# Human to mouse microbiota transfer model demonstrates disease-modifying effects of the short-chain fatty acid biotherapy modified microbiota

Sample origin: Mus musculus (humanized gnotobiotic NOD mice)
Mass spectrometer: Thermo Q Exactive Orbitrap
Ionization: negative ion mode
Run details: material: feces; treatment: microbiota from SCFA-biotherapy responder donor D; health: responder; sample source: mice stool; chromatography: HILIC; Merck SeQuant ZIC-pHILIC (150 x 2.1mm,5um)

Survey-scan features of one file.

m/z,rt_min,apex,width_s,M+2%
305.6259,7.64,1.4e7,13,-
441.1457,7.64,1.3e7,5,-
158.0820,7.64,1.1e7,5,-
310.0923,7.64,1.0e7,5,-
282.1379,7.64,9.8e6,9,-
238.1080,7.64,8.8e6,5,-
530.2785,7.64,8.5e6,5,-
113.0241,7.64,8.4e6,5,-
268.0823,7.64,8.2e6,6,-
290.1357,7.64,8.0e6,8,-
291.1435,7.64,7.8e6,5,-
223.0611,7.64,7.7e6,9,-
198.0766,7.64,7.6e6,8,-
307.0701,7.64,7.5e6,6,-
423.2745,7.64,7.4e6,6,-
131.0711,7.64,7.2e6,4,-
637.3078,7.64,7.1e6,5,-
224.0926,7.64,7.0e6,6,-
256.0648,7.64,6.2e6,4,-
254.1029,7.64,6.1e6,7,-
242.1062,7.64,6.0e6,9,-
381.2275,7.64,5.9e6,7,-
295.1292,7.64,5.9e6,10,-
359.2069,7.64,5.8e6,6,-
329.1338,7.64,5.5e6,5,-
213.0766,7.64,4.8e6,10,-
259.0821,7.64,4.6e6,11,-
229.1553,7.64,4.5e6,4,-
250.0720,7.64,4.4e6,7,-
395.0969,7.64,4.4e6,7,-
234.0770,7.64,4.3e6,9,-
324.1082,7.64,4.3e6,5,-
249.1495,7.64,4.3e6,5,-
405.2643,7.64,4.2e6,7,-
233.1036,7.64,4.1e6,6,-
248.0580,7.64,4.1e6,6,-
202.0175,7.64,4.1e6,5,-
167.0711,7.64,4.1e6,5,-
153.0556,7.64,4.0e6,6,-
517.3154,7.64,3.9e6,9,-
255.0178,7.64,3.9e6,12,-
257.1477,7.64,3.9e6,9,-
298.1408,7.64,3.9e6,6,-
308.1130,7.64,3.9e6,5,-
169.0504,7.64,3.9e6,11,-
325.0918,7.64,3.8e6,9,-
240.0873,7.64,3.7e6,10,-
188.0925,7.64,3.7e6,7,-
171.1023,7.64,3.7e6,14,-
257.1383,7.64,3.6e6,9,-
343.0819,7.64,3.6e6,5,-
280.0821,7.64,3.6e6,7,-
355.1622,7.64,3.6e6,11,-
263.0704,7.64,3.6e6,4,-
200.0925,7.64,3.5e6,9,-
271.0822,7.65,2.4e7,10,-
121.0293,7.65,2.3e7,8,-
149.0275,7.65,2.3e7,7,-
201.1241,7.65,1.6e7,7,11
286.1740,7.65,1.5e7,8,-
250.1572,7.65,1.2e7,8,-
287.0769,7.65,9.5e6,10,-
345.2279,7.65,9.2e6,5,-
257.0669,7.65,9.2e6,10,-
361.2226,7.65,8.9e6,7,-
264.0873,7.65,8.6e6,7,-
294.0977,7.65,8.3e6,8,-
236.0560,7.65,7.6e6,8,-
135.0449,7.65,7.2e6,6,-
194.0483,7.65,6.7e6,7,-
475.1294,7.65,6.4e6,5,-
273.1345,7.65,6.3e6,6,-
210.0770,7.65,6.3e6,9,-
427.1298,7.65,6.3e6,5,-
237.0402,7.65,6.1e6,14,-
178.0406,7.65,5.7e6,5,-
196.0933,7.65,5.4e6,6,-
252.0872,7.65,5.2e6,10,-
353.1718,7.65,4.3e6,7,-
91.0551,7.65,4.3e6,7,-
217.0715,7.65,4.2e6,11,-
311.0772,7.65,3.9e6,9,-
293.1500,7.65,3.9e6,5,-
308.0762,7.65,3.9e6,8,-
265.1443,7.65,3.7e6,6,-
209.0818,7.65,3.7e6,8,-
325.1396,7.65,3.6e6,8,-
287.1500,7.65,3.5e6,7,-
227.1287,7.67,4.9e7,9,-
195.0659,7.67,3.0e7,9,-
243.1142,7.67,2.4e7,13,-
220.0613,7.67,1.3e7,10,-
284.1253,7.67,1.2e7,13,-
267.0507,7.67,9.1e6,10,-
227.0561,7.67,8.0e6,11,-
199.0609,7.67,7.9e6,10,-
181.0502,7.67,6.3e6,10,-
204.0333,7.67,6.2e6,8,-
225.0766,7.67,6.0e6,8,-
231.1345,7.67,5.3e6,13,-
188.0350,7.67,5.1e6,9,-
347.1354,7.67,5.0e6,7,-
210.0406,7.67,4.0e6,10,-
290.1033,7.67,3.8e6,8,-
215.0484,7.67,3.8e6,7,-
224.6084,7.67,3.7e6,7,-
225.0405,7.67,3.7e6,10,-
547.2765,7.67,3.4e6,7,-
187.0609,7.68,9.6e6,9,-
172.0613,7.68,8.7e6,11,-
151.0398,7.68,5.5e6,10,-
595.2421,7.68,5.3e6,9,-
211.0611,7.68,5.3e6,11,-
179.0385,7.68,5.2e6,7,-
231.0510,7.68,4.6e6,10,-
246.0772,7.68,4.1e6,10,-
238.0717,7.68,3.8e6,11,-
87.0449,7.70,1.4e8,12,1
185.0452,7.70,4.0e7,10,-
184.0612,7.70,2.2e7,13,-
229.0715,7.70,1.9e7,12,-
189.0401,7.70,1.0e7,11,-
198.0405,7.70,8.5e6,10,-
285.0401,7.70,7.8e6,21,-
241.0713,7.70,6.1e6,13,-
114.0558,7.70,5.2e6,11,-
359.1126,7.70,4.8e6,11,-
269.0920,7.70,3.8e6,9,-
138.0558,7.70,3.7e6,17,-
233.0664,7.70,3.5e6,14,-
203.0558,7.71,7.0e6,21,-
253.1303,7.71,5.8e6,10,-
639.1551,7.71,5.2e6,19,-
179.0017,7.73,3.9e6,10,-
196.0612,7.74,1.9e7,13,-
487.2357,7.74,6.7e6,14,-
156.0664,7.76,1.4e7,15,-
197.0452,7.77,7.6e6,14,-
193.0502,7.77,7.3e6,12,-
180.0333,7.82,8.7e6,14,-
205.0713,7.82,4.9e6,24,-
287.0557,7.83,2.4e7,24,-
119.0500,7.89,8.7e6,13,-
165.0554,7.91,3.4e8,13,1
87.0449,7.91,1.3e7,6,-
123.0279,7.91,3.9e6,16,-
121.0656,7.92,1.8e7,13,-
173.0452,7.92,8.9e6,36,-
122.0245,7.96,5.8e7,15,-
232.0280,7.96,5.7e6,13,-
157.0615,7.97,5.7e7,12,1
228.0874,7.97,5.1e6,33,-
181.0173,7.99,6.4e6,14,-
222.0437,7.99,4.9e6,21,-
331.1180,7.99,3.5e6,19,-
186.0768,8.05,4.6e6,60,-
190.0506,8.06,2.7e8,14,1
226.0717,8.06,5.8e6,37,-
146.0609,8.08,1.6e7,14,-
298.0691,8.09,6.2e6,100,-
229.0714,8.12,1.6e7,25,-
215.0558,8.12,1.1e7,27,-
209.0122,8.12,9.1e6,59,-
185.0565,8.14,2.8e7,14,-
111.0198,8.14,5.7e6,12,-
304.6140,8.14,4.4e6,15,-
613.3878,8.15,3.4e6,24,-
264.0873,8.18,1.1e7,15,-
225.0876,8.20,1.9e7,51,-
224.0561,8.20,1.9e7,23,-
229.1441,8.20,6.3e6,18,-
217.1189,8.20,4.4e6,40,-
311.1241,8.20,3.7e6,20,-
227.0670,8.20,3.6e6,14,-
175.0245,8.20,3.6e6,15,-
285.0543,8.29,5.7e6,15,-
161.0453,8.30,5.0e7,19,1
179.0922,8.35,4.1e6,14,-
204.0663,8.36,1.6e7,15,-
165.0554,8.38,6.3e7,15,1
216.0873,8.41,7.9e6,41,-
159.0297,8.44,9.1e6,17,-
259.0820,8.48,4.8e6,32,-
184.0612,8.50,1.1e7,24,-
171.0296,8.54,1.2e7,15,-
254.0681,8.54,8.7e6,20,-
236.0561,8.56,3.6e7,16,1
182.0457,8.56,5.8e6,18,-
111.0198,8.60,7.6e6,13,-
373.1764,8.60,3.8e6,18,-
231.0507,8.62,1.3e7,17,-
144.0451,8.62,1.2e7,16,-
188.0350,8.65,4.4e7,16,1
199.0609,8.65,1.3e7,25,-
143.0460,8.66,3.1e7,14,-
165.0415,8.66,4.3e6,15,-
234.0438,8.71,1.2e7,14,3
164.9860,8.73,1.8e7,14,5
218.1030,8.73,1.2e7,42,-
124.0402,8.73,6.9e6,98,-
